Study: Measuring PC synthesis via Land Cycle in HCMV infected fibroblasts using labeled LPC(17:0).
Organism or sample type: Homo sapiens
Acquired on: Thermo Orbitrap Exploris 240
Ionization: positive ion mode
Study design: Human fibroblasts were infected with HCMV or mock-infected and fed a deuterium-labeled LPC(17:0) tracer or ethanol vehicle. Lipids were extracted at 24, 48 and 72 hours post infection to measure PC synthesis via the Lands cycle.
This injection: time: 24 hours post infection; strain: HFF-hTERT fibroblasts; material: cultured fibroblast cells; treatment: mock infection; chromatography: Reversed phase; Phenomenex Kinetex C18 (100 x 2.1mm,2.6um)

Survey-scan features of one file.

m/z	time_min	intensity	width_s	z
753.5252	6.47	1.6e5	11	1
928.5899	6.47	1.3e5	5	1
933.5452	6.47	1.0e5	7	-
608.4649	6.47	8.2e4	15	-
1026.6925	6.49	4.7e5	4	1
1048.6742	6.49	2.9e5	4	1
700.4884	6.49	1.7e5	7	1
801.5518	6.49	1.5e5	3	-
791.5276	6.49	1.4e5	7	1
756.4774	6.49	6.1e4	13	-
562.5191	6.49	5.9e4	3	-
825.5824	6.49	5.1e4	23	-
700.2520	6.49	4.9e4	21	-
640.5873	6.50	1.9e5	7	1
240.2685	6.50	1.2e5	4	-
844.6131	6.50	1.2e5	3	-
711.5875	6.50	6.9e4	4	-
651.5344	6.50	5.8e4	5	-
724.4886	6.50	5.4e4	9	-
445.3675	6.51	1.4e5	5	1
890.5735	6.51	1.2e5	5	1
830.4932	6.51	9.7e4	17	-
895.5292	6.51	9.2e4	5	1
431.3520	6.51	8.5e4	3	-
634.4803	6.51	6.9e4	13	-
842.5893	6.51	6.8e4	10	-
873.5473	6.51	6.2e4	5	-
924.2684	6.53	4.2e5	4	1
808.5106	6.53	2.4e5	23	-
463.3782	6.53	2.3e5	6	1
536.5035	6.53	1.2e5	5	1
520.4207	6.53	7.7e4	5	-
613.5188	6.53	6.8e4	6	-
866.5896	6.53	6.7e4	7	-
677.5591	6.54	4.8e5	7	1
915.7228	6.54	2.3e5	3	1
1038.6923	6.54	1.6e5	4	1
690.5068	6.54	1.3e5	14	1
1060.6744	6.54	1.1e5	3	-
604.5145	6.54	7.9e4	3	-
1255.7890	6.54	7.6e4	3	-
1278.7737	6.54	6.2e4	3	-
871.5450	6.54	6.0e4	4	-
576.4963	6.54	5.0e4	4	-
878.5740	6.55	3.7e5	4	1
854.5742	6.55	3.3e5	5	1
837.5475	6.55	3.1e5	4	1
823.5452	6.55	2.5e5	5	1
578.5222	6.55	2.1e5	5	-
861.5486	6.55	1.6e5	5	1
881.5111	6.55	1.5e5	5	1
365.3049	6.55	9.4e4	4	-
738.6239	6.55	8.7e4	4	-
740.5215	6.55	7.0e4	14	-
699.5408	6.55	6.1e4	12	-
835.5455	6.55	5.6e4	3	-
859.5294	6.57	4.8e5	5	1
883.5295	6.57	4.4e5	4	1
601.5188	6.57	3.1e5	5	1
469.3651	6.57	3.1e5	4	1
548.5036	6.57	2.4e5	4	1
818.5898	6.57	2.2e5	5	1
401.2794	6.57	1.5e5	7	1
905.5114	6.57	1.4e5	5	1
801.5633	6.57	1.3e5	4	-
760.5113	6.57	1.2e5	20	-
779.5273	6.57	9.6e4	8	-
783.5528	6.57	6.9e4	6	-
782.4928	6.57	6.6e4	13	-
711.5405	6.58	5.1e5	8	1
741.5511	6.58	2.1e5	8	1
610.5767	6.58	1.5e5	5	1
852.6308	6.58	1.2e5	5	1
730.5279	6.58	8.9e4	7	-
469.2196	6.58	7.4e4	51	-
736.4904	6.60	8.0e4	7	-
794.4915	6.60	6.9e4	7	-
602.5120	6.60	5.6e4	3	-
698.5560	6.61	1.5e5	4	-
716.5667	6.61	1.5e5	4	-
562.5190	6.61	1.2e5	4	-
1209.7818	6.61	1.1e5	4	1
480.4176	6.61	7.7e4	5	-
1231.7652	6.61	6.1e4	4	-
738.5486	6.62	2.1e5	4	1
802.5951	6.62	1.9e5	19	-
764.5212	6.62	8.2e4	6	-
469.3288	6.62	6.2e4	11	-
871.6967	6.64	2.0e5	4	1
512.5036	6.64	1.5e5	8	1
835.5304	6.64	4.9e4	12	-
706.5280	6.65	5.9e5	13	-
790.2470	6.65	1.5e5	4	1
864.6391	6.65	1.5e5	3	1
624.6395	6.65	8.4e4	4	-
282.2790	6.65	7.1e4	7	-
863.5629	6.66	4.2e5	7	1
341.0177	6.66	3.3e5	4	1
726.5040	6.66	3.2e5	18	1
907.5267	6.66	2.9e5	6	1
638.6554	6.66	2.5e5	5	1
1235.7984	6.66	2.4e5	7	-
1257.7800	6.66	1.8e5	6	1
427.2950	6.66	1.1e5	7	-
802.5371	6.66	9.5e4	7	1
749.5312	6.66	6.9e4	3	-
718.5290	6.66	5.9e4	5	-
559.5171	6.66	5.5e4	5	-
964.6837	6.66	5.3e4	3	-
771.5136	6.68	3.4e5	4	1
766.5582	6.68	2.8e5	4	1
955.5271	6.68	2.0e5	4	1
793.4955	6.68	7.3e4	4	-
933.5460	6.69	5.7e5	4	1
651.5343	6.69	3.3e5	5	1
447.3468	6.69	2.5e5	19	-
590.4809	6.69	1.5e5	4	-
569.3640	6.69	1.4e5	7	-
422.3395	6.69	8.0e4	7	-
878.6466	6.70	5.3e5	8	1
618.5121	6.70	4.4e5	5	1
1236.8020	6.70	1.7e5	8	-
221.1172	6.70	9.2e4	9	-
506.4334	6.70	7.6e4	5	-
988.6834	6.72	5.6e5	4	1
750.5631	6.72	5.5e5	10	-
721.4602	6.72	5.3e5	4	1
999.5145	6.72	3.7e5	5	1
715.5738	6.72	3.7e5	7	1
925.5184	6.72	2.6e5	5	-
993.4969	6.72	1.9e5	4	-
1797.1065	6.72	1.7e5	3	-
707.5311	6.72	1.5e5	10	-
1818.0798	6.72	1.4e5	5	-
1016.5051	6.72	1.4e5	4	-
947.5007	6.72	1.2e5	3	-
638.4987	6.72	9.6e4	7	-
402.2082	6.72	7.4e4	5	-
1486.8744	6.72	7.1e4	3	-
766.5373	6.73	4.3e5	11	1
721.5851	6.73	3.7e5	7	1
341.2685	6.73	2.8e5	10	-
661.5272	6.73	2.1e5	4	-
814.5946	6.73	1.1e5	6	-
586.4523	6.73	1.1e5	19	-
490.2280	6.73	1.0e5	13	-
1052.7077	6.75	5.9e5	4	1
1074.6901	6.75	4.5e5	4	-
612.5193	6.75	3.9e5	7	-
557.4522	6.75	3.2e5	5	-
513.4147	6.75	2.7e5	8	-
520.5086	6.75	2.5e5	4	-
828.5405	6.75	2.5e5	6	2
762.5053	6.75	2.1e5	11	1
691.5753	6.75	1.7e5	10	-
776.5193	6.75	1.5e5	5	-
544.4571	6.75	1.3e5	9	-
568.3629	6.75	1.3e5	9	-
734.5685	6.75	9.3e4	9	-
682.5608	6.76	4.3e5	4	-
552.3739	6.76	2.1e5	6	-
834.2371	6.76	1.6e5	10	-
808.5688	6.76	1.5e5	4	-
784.5840	6.76	1.5e5	6	-
844.6048	6.76	1.3e5	5	-
648.5226	6.77	3.6e5	4	-
564.4298	6.77	2.3e5	7	-
442.2279	6.77	1.7e5	27	-
422.2173	6.77	1.3e5	10	-
1261.8137	6.79	5.9e5	5	1
892.5895	6.79	5.8e5	6	1
783.5144	6.79	5.2e5	10	-
810.5337	6.79	4.7e5	7	-
897.5444	6.79	4.4e5	4	1
764.5333	6.79	3.0e5	4	-
875.5627	6.79	2.9e5	4	-
1283.7955	6.79	2.8e5	6	1
743.5858	6.79	2.6e5	4	-
957.5423	6.79	1.8e5	5	-
548.4670	6.79	1.5e5	16	-
787.5262	6.80	6.2e5	7	1
551.3707	6.80	5.2e5	10	-
653.5495	6.80	4.8e5	4	-
861.5305	6.80	3.9e5	9	1
913.5785	6.80	3.3e5	4	1
855.5131	6.80	3.3e5	7	-
823.5230	6.80	2.6e5	9	1
798.5620	6.80	1.6e5	13	-
845.5046	6.80	1.6e5	7	-
771.5488	6.80	1.5e5	10	-
800.5794	6.80	1.4e5	10	-
685.5645	6.80	1.4e5	7	-
484.3843	6.80	1.3e5	8	-
528.4108	6.80	1.3e5	13	-
251.1641	6.80	1.2e5	9	-
771.6173	6.80	1.1e5	7	-
664.5268	6.81	3.6e5	11	1
723.0487	6.81	3.4e5	5	-
904.6616	6.81	3.2e5	9	-
483.2715	6.81	2.7e5	45	-
